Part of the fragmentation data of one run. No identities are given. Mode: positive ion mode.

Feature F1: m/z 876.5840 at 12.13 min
m/z 115.076 <7> 117.089 <12> 147.104 <8> 157.101 <9> 158.114 <9> 175.133 <7> 251.180 <8> 387.230 <9> 429.280 <7> 447.300 <8> 534.254 <9> 576.874 <8> 593.275 <47> 594.276 <47> 595.284 <22> 656.949 <7> 665.446 <8> 679.455 <8> 704.755 <7> 709.464 <10> 782.528 <7> 809.602 <9> 859.353 <7> 859.570 <10> 870.583 <8> 872.572 <100> 873.580 <57> 874.576 <13>.

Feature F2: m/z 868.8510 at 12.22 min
m/z 117.092 <8> 173.121 <6> 175.132 <6> 186.125 <5> 277.201 <5> 504.317 <8> 505.335 <11> 533.254 <37> 534.258 <11> 534.357 <6> 540.364 <5> 547.357 <5> 549.365 <6> 563.372 <6> 592.268 <52> 593.275 <100> 594.280 <26> 607.406 <8> 621.420 <6> 665.445 <6> 724.488 <6> 767.511 <8> 781.518 <10> 825.549 <5> 839.571 <7> 853.599 <8> 866.838 <6> 867.336 <9>.

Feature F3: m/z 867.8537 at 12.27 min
m/z 103.075 <4> 115.076 <6> 117.090 <7> 214.135 <5> 288.190 <4> 424.266 <5> 453.291 <5> 505.330 <5> 533.258 <18> 534.257 <4> 550.352 <4> 591.397 <4> 592.270 <27> 593.277 <100> 594.280 <23> 621.437 <5> 634.932 <4> 635.426 <4> 651.429 <4> 679.459 <5> 709.462 <4> 723.488 <6> 724.496 <4> 781.523 <6> 811.534 <5> 825.574 <6> 864.840 <4> 867.865 <5>.

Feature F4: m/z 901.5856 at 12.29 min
m/z 161.119 <3> 233.172 <5> 459.216 <3> 482.319 <3> 491.321 <3> 515.246 <4> 516.228 <3> 531.242 <20> 532.242 <5> 545.251 <5> 549.364 <3> 559.235 <13> 560.242 <9> 563.265 <47> 564.268 <15> 565.273 <4> 591.262 <55> 592.263 <29> 593.266 <5> 606.900 <3> 622.277 <12> 623.288 <47> 624.293 <19> 625.292 <8> 737.499 <4> 869.552 <5> 870.553 <3> 901.586 <100>.

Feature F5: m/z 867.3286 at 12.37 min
m/z 115.078 <24> 117.092 <34> 157.097 <21> 173.115 <37> 175.133 <22> 387.242 <22> 389.251 <28> 446.293 <21> 447.291 <32> 453.289 <24> 491.318 <22> 505.327 <32> 533.258 <39> 540.368 <27> 563.367 <20> 569.875 <22> 592.267 <77> 593.276 <100> 594.279 <20> 607.395 <48> 651.426 <21> 665.442 <25> 767.504 <20> 781.515 <20> 795.538 <22> 796.535 <21> 839.577 <23> 865.615 <22>.

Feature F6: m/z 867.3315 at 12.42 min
m/z 117.092 <30> 161.117 <35> 173.115 <23> 175.132 <42> 233.176 <23> 375.237 <27> 491.319 <23> 532.839 <26> 533.253 <29> 533.354 <24> 547.356 <22> 547.873 <28> 592.267 <68> 593.275 <100> 608.404 <27> 613.397 <30> 619.408 <26> 621.413 <22> 651.434 <24> 679.456 <23> 680.459 <22> 723.479 <47> 737.510 <23> 753.506 <47> 795.541 <22> 825.556 <24> 840.590 <24> 867.324 <29>.

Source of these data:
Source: Cyanobacteria
Instrument: maXis
Data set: Cyanobacteria Plate 32 33 34
MassIVE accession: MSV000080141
